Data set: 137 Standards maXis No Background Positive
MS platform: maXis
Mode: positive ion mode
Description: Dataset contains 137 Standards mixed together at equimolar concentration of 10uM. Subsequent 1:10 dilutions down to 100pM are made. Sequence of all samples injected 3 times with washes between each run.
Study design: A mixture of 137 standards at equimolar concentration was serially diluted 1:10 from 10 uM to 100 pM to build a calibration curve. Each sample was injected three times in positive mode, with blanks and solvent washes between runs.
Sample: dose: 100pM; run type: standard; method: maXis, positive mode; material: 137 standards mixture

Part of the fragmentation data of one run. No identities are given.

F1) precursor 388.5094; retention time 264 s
(298.9317 10)
(295.1902 14)
(282.8686 11)
(219.0796 13)
(188.9918 10)
(149.0235 100)
(147.9708 11)
(135.0019 9)
(133.9681 11)
(129.0526 17)
(125.9877 9)
(113.9641 9)
(111.0429 9)
(101.0622 18)

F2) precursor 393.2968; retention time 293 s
(393.2950 20)
(347.1850 20)
(329.1758 20)
(328.1651 12)
(327.1599 26)
(307.1307 10)
(259.1142 11)
(237.9751 9)
(215.0348 14)
(201.0189 10)
(187.0025 9)
(150.0258 32)
(149.0235 100)
(76.1022 9)

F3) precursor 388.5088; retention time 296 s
(353.2485 10)
(344.2866 11)
(336.9890 10)
(308.0011 11)
(295.9933 12)
(270.9111 10)
(253.0114 10)
(149.0224 100)
(129.0520 10)
(121.0980 11)
(119.9348 12)
(115.9588 14)
(101.0604 13)
(84.9582 11)

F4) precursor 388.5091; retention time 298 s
(373.1249 9)
(310.9983 13)
(284.8542 9)
(268.9417 9)
(239.0866 9)
(227.1291 9)
(152.1962 9)
(150.0237 9)
(149.0230 100)
(133.9764 12)
(129.0521 15)
(124.9789 11)
(119.0807 9)
(101.0617 17)

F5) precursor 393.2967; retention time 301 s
(393.2956 18)
(391.0962 12)
(365.1965 14)
(354.3179 13)
(347.1838 29)
(329.1775 30)
(327.1628 30)
(325.1480 32)
(312.9330 12)
(308.1337 13)
(305.1251 14)
(220.8663 12)
(162.9778 14)
(149.0226 100)

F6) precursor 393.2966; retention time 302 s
(393.2987 24)
(365.1968 12)
(348.1935 16)
(347.1887 19)
(337.0657 11)
(329.1780 29)
(327.1554 23)
(309.1513 27)
(307.1304 19)
(305.1152 14)
(150.0238 13)
(149.0235 100)
(144.9887 12)
(134.0956 10)

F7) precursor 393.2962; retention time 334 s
(393.2966 35)
(378.2693 13)
(366.2035 14)
(365.2024 16)
(347.1853 14)
(329.1757 31)
(327.1611 35)
(325.1446 17)
(311.1635 37)
(309.1487 27)
(149.0236 100)
(132.9977 13)
(121.0238 33)
(85.0096 17)

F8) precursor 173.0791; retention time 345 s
(157.0410 9)
(156.0436 9)
(154.0682 11)
(147.0336 11)
(131.9336 19)
(131.0910 15)
(130.9627 9)
(129.0315 9)
(128.9857 17)
(111.0197 11)
(110.9745 10)
(98.9640 11)
(92.9011 33)
(90.9035 100)

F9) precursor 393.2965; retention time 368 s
(393.3013 52)
(365.2021 21)
(347.1835 53)
(329.1807 24)
(327.1693 47)
(309.1517 25)
(307.1383 18)
(257.0900 15)
(222.1535 16)
(211.9561 19)
(168.0417 15)
(167.0337 16)
(149.0242 100)
(96.9765 16)

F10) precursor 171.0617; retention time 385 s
(167.9514 12)
(156.0218 10)
(151.9437 11)
(149.0513 10)
(147.0437 11)
(129.0272 10)
(128.9345 10)
(113.9652 11)
(105.0304 16)
(103.0050 9)
(93.0584 23)
(92.9014 15)
(90.9026 100)
(77.0399 14)

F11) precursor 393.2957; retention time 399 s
(393.2937 38)
(347.1909 31)
(341.3019 21)
(336.7339 15)
(329.1784 58)
(327.1567 37)
(311.1635 30)
(310.1586 18)
(298.1418 18)
(281.1062 15)
(247.1205 16)
(188.8744 15)
(149.0227 100)
(50.0377 14)

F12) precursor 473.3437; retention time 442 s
(473.3430 100)
(416.9502 12)
(357.0138 13)
(351.1186 14)
(336.8872 12)
(335.8080 11)
(331.2264 13)
(326.2740 14)
(311.2546 12)
(302.8907 12)
(291.1264 13)
(275.9638 11)
(198.8688 13)
(126.9580 16)

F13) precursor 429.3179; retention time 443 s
(429.3183 100)
(427.3499 7)
(381.8308 5)
(371.1878 11)
(369.1729 6)
(365.2644 6)
(308.7659 5)
(298.8357 5)
(248.8047 6)
(230.2015 5)
(176.9732 6)
(140.1102 6)
(133.1008 6)
(95.0810 6)

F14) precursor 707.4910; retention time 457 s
(707.4890 100)
(645.0756 9)
(621.7814 8)
(557.8025 8)
(387.1514 8)
(377.8014 9)
(366.9417 8)
(326.2451 8)
(291.1873 7)
(205.1044 9)
(175.0373 9)
(164.9354 8)
(152.9796 9)
(133.0893 8)

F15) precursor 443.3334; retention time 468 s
(443.3321 100)
(395.2469 9)
(358.3746 9)
(273.1900 9)
(271.0126 9)
(264.9241 9)
(255.1218 9)
(245.1338 8)
(240.0374 11)
(204.9473 8)
(179.1376 8)
(179.0046 16)
(169.1722 8)
(163.9717 11)

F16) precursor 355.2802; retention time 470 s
(355.2797 100)
(331.3012 8)
(321.3158 7)
(303.2261 9)
(303.1872 14)
(213.0108 9)
(204.9530 8)
(201.9954 8)
(165.1677 8)
(153.0902 8)
(148.0869 8)
(133.9299 8)
(117.0739 8)
(98.9598 9)

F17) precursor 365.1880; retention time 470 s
(337.1694 47)
(320.1562 23)
(319.1569 100)
(302.1485 21)
(301.1448 83)
(299.1279 77)
(297.1144 46)
(283.1353 43)
(281.1187 50)
(279.1026 47)
(201.0379 21)
(179.0491 22)
(174.9886 34)
(165.0359 38)

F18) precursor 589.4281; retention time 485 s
(589.4283 100)
(531.6639 4)
(531.0315 5)
(527.6332 4)
(440.1791 4)
(407.2245 4)
(358.8225 4)
(324.9035 5)
(319.1669 5)
(309.1987 4)
(286.0404 4)
(270.8326 4)
(224.8936 4)
(164.9328 4)

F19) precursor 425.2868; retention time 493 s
(425.2868 100)
(419.4421 7)
(400.8553 7)
(356.1991 12)
(337.1750 8)
(297.1130 7)
(211.0368 8)
(210.0820 7)
(142.9986 11)
(142.0488 7)
(141.0743 8)
(135.0436 9)
(133.9277 7)
(95.0868 7)

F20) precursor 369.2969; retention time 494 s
(369.2948 100)
(355.1418 10)
(331.1721 11)
(328.0790 12)
(302.8007 10)
(234.1452 11)
(213.9111 13)
(202.9176 10)
(189.1176 10)
(188.0695 12)
(151.1142 10)
(129.0535 10)
(116.9923 11)
(101.0586 22)

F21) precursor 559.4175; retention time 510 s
(559.4155 100)
(550.0547 4)
(398.4193 4)
(392.6882 5)
(301.2136 4)
(285.8557 5)
(273.1967 3)
(250.1077 3)
(229.0718 4)
(197.9279 3)
(173.0102 3)
(172.9579 3)
(158.0092 3)
(136.1083 4)

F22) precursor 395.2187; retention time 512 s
(365.2002 46)
(347.1871 100)
(329.1775 65)
(327.1618 81)
(313.1682 34)
(311.1632 42)
(309.1493 74)
(307.1342 46)
(191.0040 41)
(189.0065 57)
(185.0111 35)
(176.9876 34)
(174.9910 73)
(170.9952 42)

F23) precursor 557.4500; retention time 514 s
(520.4611 3)
(509.2162 3)
(453.0721 3)
(379.3561 3)
(302.2131 32)
(301.2109 100)
(301.0664 3)
(299.0604 3)
(285.0057 3)
(281.1326 3)
(203.8814 3)
(201.1996 3)
(154.0805 3)
(109.0698 3)

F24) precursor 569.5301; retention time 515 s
(569.5327 100)
(348.2636 10)
(317.8865 11)
(317.2477 13)
(313.2839 16)
(155.1064 10)
(133.0916 10)
(127.0896 12)
(117.0402 11)
(113.0778 17)
(109.1036 11)
(107.0530 10)
(99.0627 10)
(81.0679 11)

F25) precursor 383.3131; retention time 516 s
(383.3116 100)
(335.1819 8)
(316.9977 7)
(249.1091 7)
(225.1593 7)
(205.0415 7)
(186.9289 7)
(177.1638 7)
(175.1059 8)
(159.1207 6)
(151.9831 9)
(123.8858 11)
(121.1507 7)
(109.1011 7)

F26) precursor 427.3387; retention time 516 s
(427.3368 100)
(385.1946 10)
(302.0093 9)
(243.0748 11)
(239.0378 8)
(209.0921 9)
(196.9727 8)
(184.8878 9)
(183.1135 9)
(174.9980 8)
(119.0809 9)
(110.1021 11)
(80.9498 9)
(77.0383 9)

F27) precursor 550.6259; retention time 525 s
(550.6284 100)
(480.9768 7)
(445.3831 7)
(398.9551 8)
(381.2932 7)
(345.8379 7)
(335.1672 7)
(309.8777 8)
(276.9620 7)
(249.1059 7)
(226.0460 9)
(191.0197 8)
(188.8635 8)
(175.0058 8)

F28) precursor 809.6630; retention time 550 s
(809.6653 100)
(807.6501 2)
(807.5359 1)
(800.1885 1)
(784.1976 1)
(772.6743 1)
(769.6717 1)
(535.3742 1)
(430.1580 2)
(410.0699 1)
(329.2379 1)
(229.0356 1)
(212.0024 1)
(199.0145 1)

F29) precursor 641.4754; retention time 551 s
(641.4769 100)
(601.4861 10)
(391.3150 7)
(358.2020 5)
(340.8576 5)
(308.0641 6)
(301.1011 5)
(267.0998 5)
(232.9938 6)
(228.9994 7)
(171.0213 5)
(153.0079 5)
(137.0050 5)
(135.1129 5)

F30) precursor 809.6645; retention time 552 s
(809.6640 100)
(807.6545 1)
(771.6722 3)
(678.5862 1)
(558.8172 2)
(512.0827 1)
(429.1548 1)
(329.2395 2)
(316.1026 1)
(291.8255 1)
(231.9814 1)
(228.9993 1)
(213.0060 1)
(180.9810 1)

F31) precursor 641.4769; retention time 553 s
(641.4779 100)
(635.8845 7)
(393.3092 6)
(391.3195 12)
(370.1094 8)
(340.3479 6)
(267.0967 6)
(249.0809 6)
(229.0017 10)
(210.9878 6)
(173.0066 7)
(171.0161 18)
(168.0469 8)
(157.0013 6)

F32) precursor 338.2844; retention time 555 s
(338.2828 100)
(266.1886 12)
(256.2643 33)
(255.1443 8)
(236.1543 9)
(211.1236 8)
(200.8558 8)
(162.9019 9)
(149.0741 13)
(135.1030 9)
(134.0945 44)
(127.0992 8)
(107.0901 10)
(106.1070 9)

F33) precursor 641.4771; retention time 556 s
(641.4789 100)
(620.5186 12)
(601.4747 13)
(460.1881 11)
(414.1704 14)
(413.3616 14)
(391.3562 11)
(328.2055 13)
(309.2798 12)
(283.8227 11)
(282.1205 12)
(158.9678 12)
(132.9931 11)
(119.0288 11)

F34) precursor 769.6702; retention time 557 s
(769.6684 100)
(450.2999 15)
(247.0144 33)
(229.0021 48)
(217.0015 15)
(214.9858 33)
(213.0063 33)
(210.9922 32)
(198.9914 14)
(197.0106 40)
(194.9969 40)
(180.9797 28)
(179.0017 17)
(164.9859 15)

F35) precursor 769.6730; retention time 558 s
(769.6711 100)
(283.0845 13)
(267.0854 16)
(247.0128 13)
(229.0026 37)
(214.9846 22)
(213.0071 37)
(210.9895 14)
(198.9899 18)
(197.0120 37)
(194.9960 29)
(180.9819 21)
(179.0010 22)
(164.9873 16)

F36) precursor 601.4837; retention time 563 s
(601.4819 100)
(283.0794 36)
(281.1039 33)
(267.0904 43)
(229.0019 82)
(214.9856 38)
(213.0074 66)
(210.9881 44)
(198.9924 40)
(197.0105 34)
(194.9959 33)
(182.9939 30)
(179.0014 55)
(164.9823 29)

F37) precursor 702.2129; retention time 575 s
(429.0884 25)
(373.0962 15)
(371.1042 29)
(359.0312 39)
(355.0664 100)
(300.0589 21)
(299.0625 52)
(297.0853 22)
(285.0067 23)
(281.0515 18)
(225.0418 37)
(224.0673 17)
(223.0638 40)
(167.0571 31)

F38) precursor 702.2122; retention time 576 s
(429.0911 19)
(373.0915 17)
(371.1014 32)
(360.0341 25)
(359.0267 57)
(357.0641 38)
(356.0690 48)
(355.0682 81)
(299.0586 100)
(285.0109 49)
(267.0019 21)
(225.0420 29)
(223.0620 66)
(102.0690 18)

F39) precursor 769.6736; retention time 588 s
(769.6727 100)
(449.2910 12)
(229.9997 10)
(229.0007 43)
(214.0071 10)
(213.0063 31)
(210.9909 15)
(199.9886 11)
(198.9935 17)
(197.0110 43)
(194.9971 41)
(180.9821 19)
(180.0007 10)
(179.0013 32)

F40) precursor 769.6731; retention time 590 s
(769.6724 100)
(281.1037 19)
(247.0127 19)
(230.9982 13)
(229.0013 30)
(214.9870 19)
(214.0067 14)
(213.0066 39)
(198.9919 28)
(197.0107 21)
(196.9729 11)
(194.9950 18)
(179.0009 23)
(164.9861 24)

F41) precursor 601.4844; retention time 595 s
(601.4860 97)
(283.0889 37)
(281.1018 31)
(247.0119 44)
(232.9916 28)
(229.0024 76)
(214.9864 39)
(213.0065 70)
(198.9915 42)
(197.0137 87)
(196.9785 20)
(194.9963 100)
(179.0005 63)
(164.9842 22)

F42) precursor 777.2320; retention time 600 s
(445.1147 25)
(429.0901 41)
(372.0988 26)
(371.1011 45)
(361.0300 26)
(359.0290 78)
(356.0703 62)
(355.0708 100)
(299.0634 94)
(285.0077 48)
(281.0489 33)
(225.0427 31)
(223.0632 70)
(149.0466 28)

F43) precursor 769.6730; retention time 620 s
(769.6722 100)
(449.2942 10)
(435.2794 16)
(281.1049 23)
(247.0147 14)
(232.9955 10)
(229.0038 30)
(214.9844 20)
(213.0091 32)
(197.0137 33)
(194.9976 25)
(180.9794 10)
(180.0013 13)
(179.0001 35)

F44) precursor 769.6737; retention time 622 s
(769.6734 100)
(449.2929 17)
(435.2772 23)
(229.0020 33)
(214.9844 18)
(213.0074 26)
(210.9892 13)
(198.9895 17)
(197.0119 34)
(196.9747 12)
(194.9966 17)
(180.9961 13)
(179.0029 20)
(164.9866 16)

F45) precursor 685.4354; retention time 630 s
(685.4326 100)
(683.4498 23)
(682.7489 13)
(682.6799 13)
(667.5048 11)
(553.3544 13)
(515.0618 13)
(513.3173 11)
(457.3787 12)
(349.2668 11)
(333.1293 11)
(189.1700 13)
(169.1960 11)
(120.9934 13)

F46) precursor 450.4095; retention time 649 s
(450.4088 100)
(403.2794 5)
(378.3112 11)
(372.4272 6)
(252.0421 8)
(221.0263 6)
(195.9854 5)
(191.9938 7)
(191.1656 6)
(164.0190 7)
(140.1434 9)
(138.0660 5)
(134.0955 7)
(128.1436 5)

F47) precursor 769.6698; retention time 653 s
(769.6691 100)
(247.0095 19)
(239.1177 13)
(232.9903 14)
(229.0020 60)
(214.9848 29)
(213.0063 24)
(210.9917 25)
(198.9947 30)
(197.0126 14)
(196.9749 26)
(194.9971 36)
(180.0020 15)
(179.0018 21)

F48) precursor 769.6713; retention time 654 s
(769.6743 100)
(435.2786 28)
(281.1093 22)
(247.0120 20)
(229.0030 33)
(214.9847 26)
(214.0071 24)
(213.0049 37)
(210.9886 19)
(198.9903 30)
(198.0089 15)
(197.0112 33)
(194.9974 27)
(179.0041 31)

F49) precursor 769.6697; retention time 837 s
(769.6713 100)
(588.7961 11)
(435.2644 16)
(281.1084 18)
(267.0860 14)
(232.9958 16)
(229.0001 25)
(213.0056 14)
(198.9885 19)
(197.0175 14)
(196.0002 12)
(194.9975 18)
(178.9982 16)
(175.1400 11)
